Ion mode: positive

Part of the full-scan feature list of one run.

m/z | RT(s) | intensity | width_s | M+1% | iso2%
182.979 | 5 | 2.2e1 | 3 | - | -
135.955 | 5 | 1.2e1 | 4 | - | -
195.914 | 6 | 8.1e0 | 4 | - | -
262.863 | 6 | 7.1e0 | 5 | - | -
241.874 | 7 | 1.6e1 | 6 | - | -
114.968 | 7 | 1.5e1 | 5 | - | -
303.871 | 7 | 1.0e1 | 4 | - | -
145.939 | 8 | 3.0e1 | 5 | - | -
142.964 | 8 | 1.5e1 | 4 | - | -
126.973 | 8 | 7.0e0 | 5 | - | -
408.758 | 10 | 6.1e0 | 2 | - | -
140.961 | 10 | 7.1e0 | 4 | - | -
102.021 | 11 | 1.2e1 | 9 | - | -
131.973 | 12 | 6.1e0 | 6 | - | -
258.885 | 13 | 2.0e1 | 7 | - | -
118.949 | 13 | 1.3e1 | 5 | - | -
135.951 | 14 | 1.8e1 | 3 | - | -
145.937 | 15 | 2.9e1 | 5 | - | -
163.939 | 15 | 8.1e0 | 7 | - | -
159.966 | 16 | 1.3e1 | 13 | - | -
112.963 | 16 | 1.3e1 | 4 | - | -
118.945 | 16 | 1.1e1 | 5 | - | -
143.961 | 17 | 2.7e1 | 8 | - | -
208.941 | 18 | 8.1e0 | 3 | - | -
275.883 | 18 | 7.1e0 | 6 | - | -
182.973 | 18 | 1.2e1 | 4 | - | -
130.019 | 19 | 9.8e0 | 4 | - | -
142.969 | 20 | 1.6e1 | 4 | - | -
102.018 | 21 | 1.0e1 | 8 | - | -
186.956 | 22 | 3.7e1 | 5 | - | -
182.961 | 22 | 1.2e1 | 4 | - | -
258.876 | 26 | 1.4e1 | 5 | - | -
146.946 | 26 | 8.1e0 | 7 | - | -
137.973 | 26 | 8.1e0 | 5 | - | -
179.065 | 26 | 9.1e0 | 4 | - | -
186.961 | 27 | 3.0e1 | 8 | - | -
142.968 | 27 | 1.8e1 | 9 | - | -
130.013 | 27 | 9.1e0 | 9 | - | -
281.044 | 28 | 6.6e0 | 4 | - | -
117.940 | 28 | 2.9e1 | 21 | - | -
102.018 | 29 | 1.1e1 | 4 | - | -
107.001 | 31 | 8.1e0 | 9 | - | -
102.099 | 31 | 5.6e0 | 4 | - | -
112.964 | 33 | 1.3e1 | 15 | - | -
263.859 | 33 | 6.1e0 | 5 | - | -
193.923 | 33 | 6.1e0 | 7 | - | -
179.071 | 34 | 7.1e0 | 6 | - | -
163.946 | 34 | 7.1e0 | 7 | - | -
118.948 | 34 | 1.9e1 | 2 | - | -
208.951 | 35 | 6.1e0 | 3 | - | -
139.974 | 39 | 1.6e1 | 5 | - | -
146.169 | 41 | 3.4e1 | 4 | - | -
410.907 | 42 | 5.0e1 | 3 | - | -
702.739 | 42 | 4.7e1 | 3 | - | -
129.035 | 42 | 4.6e1 | 4 | - | -
301.890 | 42 | 4.0e1 | 3 | - | -
524.873 | 42 | 3.3e1 | 2 | - | -
152.038 | 42 | 3.2e1 | 3 | - | -
411.905 | 42 | 3.0e1 | 3 | - | -
233.916 | 42 | 2.8e1 | 4 | - | -
358.847 | 42 | 1.4e1 | 2 | - | -
110.550 | 42 | 1.2e1 | 3 | - | -
801.717 | 42 | 9.1e0 | 3 | - | -
788.710 | 42 | 8.1e0 | 4 | - | -
327.884 | 43 | 4.7e1 | 3 | - | -
117.951 | 43 | 4.5e1 | 4 | - | -
130.025 | 43 | 3.4e1 | 4 | - | -
272.937 | 43 | 2.4e1 | 4 | - | -
484.812 | 43 | 2.1e1 | 3 | - | -
497.878 | 43 | 1.4e1 | 4 | - | -
308.880 | 43 | 8.1e0 | 4 | - | -
100.029 | 43 | 4.7e1 | 4 | - | -
300.889 | 43 | 4.4e1 | 4 | - | -
296.936 | 43 | 3.6e1 | 3 | - | -
417.826 | 43 | 3.3e1 | 4 | - | -
133.004 | 43 | 2.7e1 | 4 | - | -
170.069 | 43 | 1.8e1 | 4 | - | -
153.955 | 43 | 1.5e1 | 3 | - | -
531.813 | 43 | 7.1e0 | 4 | - | -
123.046 | 44 | 4.2e1 | 4 | - | -
224.896 | 44 | 2.4e1 | 3 | - | -
451.887 | 44 | 1.2e1 | 4 | - | -
101.032 | 44 | 9.8e0 | 3 | - | -
149.958 | 44 | 3.6e1 | 5 | - | -
782.582 | 46 | 4.4e1 | 5 | - | -
1085.377 | 47 | 4.7e1 | 3 | - | -
1293.267 | 47 | 4.4e1 | 2 | - | -
1209.317 | 47 | 4.1e1 | 3 | - | -
971.436 | 47 | 3.5e1 | 3 | - | -
133.065 | 50 | 3.4e1 | 3 | - | -
261.027 | 52 | 2.4e1 | 5 | - | -
249.031 | 53 | 3.6e1 | 4 | - | -
120.075 | 53 | 1.5e1 | 4 | - | -
130.970 | 53 | 1.3e1 | 4 | - | -
202.947 | 54 | 1.9e1 | 4 | - | -
351.060 | 55 | 2.7e1 | 3 | - | -
129.056 | 56 | 2.9e1 | 4 | - | -
109.033 | 56 | 3.9e1 | 3 | - | -
1080.186 | 56 | 3.8e1 | 3 | - | -
265.014 | 56 | 2.9e1 | 7 | - | -
115.046 | 56 | 2.2e1 | 4 | - | -
414.030 | 57 | 4.6e1 | 3 | - | -
577.067 | 57 | 4.4e1 | 3 | - | -
219.096 | 57 | 3.6e1 | 4 | - | -
775.072 | 57 | 2.9e1 | 4 | - | -
721.036 | 57 | 2.7e1 | 2 | - | -
741.093 | 57 | 1.7e1 | 3 | - | -
673.136 | 58 | 4.8e1 | 2 | - | -
1201.145 | 58 | 2.4e1 | 3 | - | -
874.012 | 58 | 2.2e1 | 5 | - | -
133.064 | 58 | 2.0e1 | 3 | - | -
744.049 | 58 | 1.9e1 | 3 | - | -
138.061 | 58 | 2.3e1 | 3 | - | -
463.035 | 59 | 1.7e1 | 4 | - | -
494.987 | 59 | 4.4e1 | 7 | - | -
174.890 | 59 | 3.0e1 | 3 | - | -
128.960 | 60 | 1.2e1 | 3 | - | -
277.009 | 60 | 1.8e1 | 3 | - | -
532.929 | 61 | 1.2e1 | 4 | - | -
133.067 | 61 | 8.1e0 | 5 | - | -
138.054 | 61 | 1.5e1 | 4 | - | -
105.118 | 61 | 1.0e1 | 6 | - | -
486.999 | 62 | 8.1e0 | 3 | - | -
148.062 | 64 | 3.7e1 | 4 | - | -
184.076 | 64 | 1.0e1 | 5 | - | -
134.054 | 64 | 7.1e0 | 3 | - | -
367.977 | 65 | 9.3e0 | 3 | - | -
322.958 | 65 | 3.6e1 | 6 | - | -
157.014 | 65 | 1.6e1 | 5 | - | -
172.979 | 65 | 9.1e0 | 3 | - | -
206.963 | 65 | 8.0e0 | 4 | - | -
335.959 | 65 | 7.1e0 | 4 | - | -
102.097 | 65 | 6.1e0 | 6 | - | -
205.949 | 66 | 3.6e1 | 6 | - | -
543.102 | 66 | 2.7e1 | 7 | - | -
324.951 | 66 | 1.5e1 | 4 | - | -
264.009 | 66 | 1.3e1 | 2 | - | -
275.981 | 66 | 3.3e1 | 6 | - | -
393.958 | 66 | 1.8e1 | 6 | - | -
101.022 | 67 | 8.1e0 | 7 | - | -
229.964 | 67 | 2.0e1 | 5 | - | -
533.022 | 67 | 1.4e1 | 6 | - | -
177.960 | 67 | 1.0e1 | 3 | - | -
118.094 | 68 | 4.2e1 | 5 | - | -
128.953 | 68 | 2.4e1 | 4 | - | -
113.971 | 68 | 2.2e1 | 5 | - | -
127.043 | 68 | 2.1e1 | 6 | - | -
276.115 | 68 | 3.2e1 | 6 | - | -
133.059 | 69 | 5.7e0 | 7 | - | -
143.963 | 70 | 1.6e1 | 4 | - | -
202.949 | 70 | 1.5e1 | 3 | - | -
494.983 | 71 | 1.7e1 | 4 | - | -
259.957 | 71 | 1.1e1 | 3 | - | -
130.014 | 71 | 9.1e0 | 4 | - | -
145.966 | 71 | 8.1e0 | 3 | - | -
113.969 | 72 | 3.0e1 | 5 | - | -
115.050 | 72 | 6.6e0 | 3 | - | -
107.952 | 73 | 7.1e0 | 3 | - | -
152.055 | 74 | 2.5e1 | 5 | - | -
117.935 | 75 | 8.9e0 | 4 | - | -
139.039 | 75 | 6.1e0 | 4 | - | -
197.906 | 75 | 6.1e0 | 4 | - | -
397.005 | 77 | 9.1e0 | 6 | - | -
169.997 | 77 | 1.2e1 | 6 | - | -
101.030 | 78 | 1.4e1 | 5 | - | -
322.065 | 78 | 2.0e1 | 2 | - | -
112.057 | 78 | 1.7e1 | 3 | - | -
117.945 | 78 | 9.3e0 | 7 | - | -
161.093 | 79 | 4.3e1 | 2 | - | -
104.115 | 79 | 2.2e1 | 3 | - | -
130.050 | 79 | 1.5e1 | 6 | - | -
643.142 | 79 | 8.2e0 | 4 | - | -
263.004 | 79 | 1.7e1 | 3 | - | -
187.022 | 79 | 9.1e0 | 8 | - | -
113.029 | 80 | 2.0e1 | 4 | - | -
143.037 | 80 | 1.8e1 | 6 | - | -
114.975 | 80 | 1.5e1 | 5 | - | -
257.948 | 80 | 1.2e1 | 5 | - | -
169.012 | 80 | 4.4e1 | 5 | - | -
222.056 | 80 | 1.2e1 | 5 | - | -
102.023 | 81 | 7.1e0 | 5 | - | -
170.010 | 81 | 6.1e0 | 3 | - | -
303.960 | 82 | 1.0e1 | 6 | - | -
125.023 | 83 | 1.2e1 | 4 | - | -
243.924 | 83 | 8.1e0 | 5 | - | -
158.963 | 83 | 4.1e1 | 15 | - | -
130.970 | 83 | 2.5e1 | 3 | - | -
143.036 | 83 | 1.7e1 | 5 | - | -
260.973 | 83 | 1.3e1 | 3 | - | -
158.006 | 84 | 1.1e1 | 6 | - | -
285.954 | 84 | 3.4e1 | 4 | - | -
175.024 | 84 | 1.7e1 | 5 | - | -
111.024 | 84 | 6.8e0 | 8 | - | -
104.060 | 85 | 3.0e1 | 5 | - | -
123.056 | 85 | 1.4e1 | 4 | - | -
104.056 | 85 | 2.5e1 | 5 | - | -
229.151 | 85 | 1.1e1 | 6 | - | -
152.060 | 85 | 9.1e0 | 4 | - | -
401.939 | 86 | 1.4e1 | 4 | - | -
314.957 | 86 | 1.3e1 | 4 | - | -
291.939 | 86 | 6.4e0 | 2 | - | -
191.014 | 86 | 1.1e1 | 3 | - | -
127.042 | 86 | 9.1e0 | 3 | - | -
348.062 | 87 | 3.9e1 | 4 | - | -
213.951 | 87 | 8.1e0 | 4 | - | -
128.956 | 87 | 2.9e1 | 16 | - | -
405.958 | 88 | 4.2e1 | 4 | - | -
104.113 | 88 | 2.1e1 | 8 | - | -
227.012 | 89 | 4.5e1 | 5 | - | -
123.015 | 89 | 2.2e1 | 3 | - | -
320.129 | 89 | 1.1e1 | 6 | - | -
227.017 | 89 | 4.4e1 | 3 | - | -
143.034 | 89 | 4.2e1 | 3 | - | -
147.033 | 89 | 3.1e1 | 3 | - | -
228.048 | 89 | 2.9e1 | 3 | - | -
244.983 | 89 | 1.2e1 | 3 | - | -
223.061 | 89 | 7.5e0 | 5 | - | -
338.082 | 90 | 4.7e1 | 3 | - | -
439.969 | 90 | 4.6e1 | 4 | - | -
201.958 | 90 | 3.4e1 | 3 | - | -
287.970 | 90 | 3.5e1 | 4 | - | -
406.128 | 90 | 3.2e1 | 3 | - | -
187.108 | 90 | 2.2e1 | 2 | - | -
348.052 | 91 | 3.2e1 | 4 | - | -
344.920 | 91 | 9.5e0 | 5 | - | -
485.004 | 91 | 8.7e0 | 4 | - | -
281.041 | 91 | 9.1e0 | 5 | - | -
476.914 | 91 | 6.1e0 | 4 | - | -
104.111 | 92 | 1.8e1 | 6 | - | -
175.107 | 92 | 1.1e1 | 3 | - | -
166.078 | 93 | 2.0e1 | 4 | - | -
158.963 | 93 | 4.8e1 | 6 | - | -
137.972 | 93 | 6.1e0 | 3 | - | -
143.964 | 94 | 2.2e1 | 7 | - | -
130.972 | 95 | 4.2e1 | 16 | - | -
128.954 | 95 | 3.5e1 | 6 | - | -
130.055 | 96 | 4.9e1 | 5 | - | -
170.078 | 97 | 2.0e1 | 8 | - | -
152.067 | 97 | 1.3e1 | 5 | - | -
183.962 | 98 | 7.1e0 | 5 | - | -
275.878 | 98 | 6.1e0 | 3 | - | -
113.970 | 99 | 3.7e1 | 15 | - | -
143.961 | 99 | 2.0e1 | 6 | - | -
117.939 | 99 | 1.6e1 | 8 | - | -
246.146 | 99 | 6.1e0 | 3 | - | -
102.022 | 99 | 6.1e0 | 4 | - | -
130.011 | 100 | 7.0e0 | 5 | - | -
147.044 | 100 | 1.0e1 | 4 | - | -
142.970 | 101 | 8.0e0 | 5 | - | -
102.026 | 102 | 8.1e0 | 3 | - | -
185.968 | 102 | 6.1e0 | 4 | - | -
117.943 | 104 | 1.7e1 | 5 | - | -
135.946 | 104 | 1.2e1 | 5 | - | -
139.004 | 104 | 1.1e1 | 3 | - | -
143.961 | 105 | 2.2e1 | 3 | - | -
107.953 | 105 | 9.0e0 | 4 | - | -
263.954 | 105 | 8.1e0 | 4 | - | -
182.084 | 105 | 7.1e0 | 4 | - | -
275.880 | 106 | 8.1e0 | 5 | - | -
128.956 | 107 | 3.5e1 | 13 | - | -
287.974 | 107 | 6.1e0 | 4 | - | -
117.939 | 108 | 1.9e1 | 8 | - | -
186.959 | 108 | 1.8e1 | 14 | - | -
128.959 | 109 | 3.9e1 | 4 | - | -
245.059 | 109 | 1.3e1 | 3 | - | -
323.577 | 109 | 1.3e1 | 4 | - | -
130.056 | 109 | 3.4e1 | 7 | - | -
182.960 | 109 | 6.8e0 | 4 | - | -
184.976 | 110 | 8.4e0 | 4 | - | -
293.032 | 111 | 6.1e0 | 3 | - | -
142.962 | 111 | 7.1e0 | 5 | - | -
213.126 | 112 | 8.8e0 | 5 | - | -
139.003 | 112 | 7.1e0 | 3 | - | -
145.017 | 112 | 1.7e1 | 5 | - | -
281.045 | 112 | 8.1e0 | 4 | - | -
357.054 | 112 | 7.1e0 | 4 | - | -
229.149 | 113 | 4.2e1 | 8 | - | -
666.035 | 113 | 4.1e1 | 3 | - | -
275.013 | 113 | 2.1e1 | 5 | - | -
360.991 | 113 | 2.0e1 | 5 | - | -
538.102 | 113 | 4.8e1 | 3 | - | -
130.052 | 113 | 4.8e1 | 4 | - | -
189.957 | 113 | 4.3e1 | 5 | - | -
259.042 | 113 | 2.2e1 | 5 | - | -
643.111 | 113 | 1.7e1 | 5 | - | -
356.072 | 113 | 1.4e1 | 3 | - | -
114.975 | 113 | 1.2e1 | 8 | - | -
241.152 | 115 | 3.4e1 | 14 | - | -
158.005 | 115 | 2.2e1 | 3 | - | -
186.957 | 115 | 1.9e1 | 4 | - | -
143.958 | 115 | 1.6e1 | 3 | - | -
156.971 | 115 | 8.1e0 | 4 | - | -
170.047 | 116 | 4.2e1 | 2 | - | -
205.034 | 116 | 3.0e1 | 6 | - | -
159.034 | 116 | 1.7e1 | 6 | - | -
230.152 | 116 | 6.1e0 | 4 | - | -
142.053 | 116 | 1.5e1 | 3 | - | -
514.093 | 116 | 1.1e1 | 4 | - | -
133.111 | 118 | 3.3e1 | 2 | - | -
349.057 | 118 | 2.8e1 | 3 | - | -
121.068 | 119 | 1.9e1 | 2 | - | -
193.928 | 119 | 6.1e0 | 7 | - | -
137.064 | 119 | 2.1e1 | 4 | - | -
158.012 | 120 | 1.8e1 | 6 | - | -
143.966 | 120 | 9.1e0 | 6 | - | -
130.053 | 120 | 1.2e1 | 4 | - | -
202.952 | 120 | 9.1e0 | 4 | - | -
115.970 | 120 | 8.1e0 | 3 | - | -
111.988 | 120 | 6.5e0 | 6 | - | -
111.977 | 121 | 8.1e0 | 5 | - | -
126.964 | 121 | 6.1e0 | 3 | - | -
130.973 | 121 | 4.4e1 | 4 | - | -
284.093 | 123 | 4.8e1 | 4 | - | -
153.065 | 123 | 8.1e0 | 4 | - | -
145.934 | 124 | 1.6e1 | 7 | - | -
128.956 | 124 | 4.3e1 | 12 | - | -
117.942 | 124 | 1.4e1 | 7 | - | -
159.966 | 125 | 1.1e1 | 3 | - | -
102.093 | 125 | 8.1e0 | 5 | - | -
156.966 | 126 | 1.0e1 | 3 | - | -
262.136 | 126 | 7.2e0 | 3 | - | -
142.967 | 128 | 7.9e0 | 2 | - | -
130.015 | 128 | 1.6e1 | 4 | - | -
102.020 | 128 | 1.3e1 | 4 | - | -
128.956 | 129 | 4.4e1 | 5 | - | -
123.053 | 130 | 9.1e0 | 4 | - | -
203.139 | 130 | 1.7e1 | 3 | - | -
462.085 | 130 | 6.1e0 | 6 | - | -
186.957 | 131 | 2.4e1 | 3 | - | -
102.094 | 131 | 5.8e0 | 5 | - | -
158.005 | 132 | 2.7e1 | 7 | - | -
261.143 | 132 | 3.8e1 | 4 | - | -
145.926 | 132 | 7.8e0 | 4 | - | -
275.888 | 132 | 6.9e0 | 4 | - | -
117.937 | 133 | 1.3e1 | 6 | - | -
130.011 | 133 | 1.3e1 | 8 | - | -
115.968 | 133 | 1.1e1 | 4 | - | -
138.985 | 133 | 6.4e0 | 4 | - | -
303.144 | 133 | 6.1e0 | 4 | - | -
150.060 | 134 | 3.7e1 | 2 | - | -
117.944 | 134 | 1.1e1 | 4 | - | -
115.973 | 136 | 1.2e1 | 2 | - | -
375.177 | 136 | 6.1e0 | 5 | - | -
110.023 | 136 | 7.1e0 | 9 | - | -
114.976 | 137 | 1.3e1 | 5 | - | -
141.961 | 139 | 5.1e1 | 5 | - | -
111.027 | 139 | 1.7e1 | 15 | - | -
111.993 | 139 | 1.0e1 | 5 | - | -
111.022 | 141 | 1.5e1 | 5 | - | -
115.969 | 141 | 1.4e1 | 7 | - | -
102.019 | 142 | 1.5e1 | 5 | - | -
128.955 | 143 | 4.8e1 | 6 | 9 | -
117.935 | 143 | 6.5e0 | 4 | - | -
128.958 | 145 | 4.5e1 | 12 | - | -
143.962 | 145 | 9.3e0 | 4 | - | -
171.992 | 145 | 8.9e0 | 4 | - | -
321.081 | 146 | 1.3e1 | 3 | - | -
126.966 | 146 | 7.1e0 | 4 | - | -
121.094 | 146 | 6.1e0 | 5 | - | -
149.024 | 147 | 6.1e0 | 5 | - | -
102.022 | 147 | 1.7e1 | 7 | - | -
186.954 | 148 | 3.1e1 | 11 | - | -
111.986 | 148 | 1.0e1 | 3 | - | -
145.930 | 148 | 1.0e1 | 4 | - | -
116.978 | 148 | 6.2e0 | 5 | - | -
137.966 | 148 | 6.1e0 | 4 | - | -
111.026 | 150 | 2.0e1 | 14 | - | -
114.972 | 150 | 1.2e1 | 5 | - | -
112.022 | 150 | 6.1e0 | 6 | - | -
116.075 | 150 | 7.1e0 | 4 | - | -
189.956 | 151 | 4.6e1 | 3 | - | -
191.972 | 151 | 1.3e1 | 3 | - | -
131.054 | 153 | 5.0e1 | 3 | - | -
103.059 | 153 | 2.7e1 | 2 | - | -
107.052 | 153 | 2.1e1 | 3 | - | -
338.090 | 154 | 1.7e1 | 4 | - | -
182.972 | 154 | 1.6e1 | 5 | - | -
171.997 | 154 | 6.2e0 | 5 | - | -
143.961 | 154 | 1.1e1 | 8 | - | -
158.006 | 155 | 3.6e1 | 7 | - | -
145.933 | 155 | 1.5e1 | 7 | - | -
115.970 | 155 | 1.2e1 | 3 | - | -
434.136 | 157 | 2.6e1 | 5 | - | -
368.094 | 157 | 1.6e1 | 3 | - | -
100.514 | 157 | 8.6e0 | 6 | - | -
110.020 | 157 | 1.0e1 | 8 | - | -
332.175 | 158 | 1.0e1 | 4 | - | -
369.988 | 159 | 4.0e1 | 4 | - | -
208.939 | 159 | 6.1e0 | 4 | - | -
111.988 | 159 | 1.4e1 | 10 | - | -
155.035 | 160 | 2.5e1 | 4 | - | -
217.104 | 160 | 1.3e1 | 2 | - | -
157.133 | 160 | 7.1e0 | 6 | - | -
405.126 | 160 | 6.1e0 | 3 | - | -
142.963 | 161 | 6.1e0 | 6 | - | -
112.020 | 161 | 9.1e0 | 5 | - | -
202.951 | 161 | 8.1e0 | 3 | - | -
202.108 | 162 | 2.2e1 | 3 | - | -
156.966 | 162 | 7.7e0 | 5 | - | -
404.131 | 163 | 5.0e1 | 3 | - | -
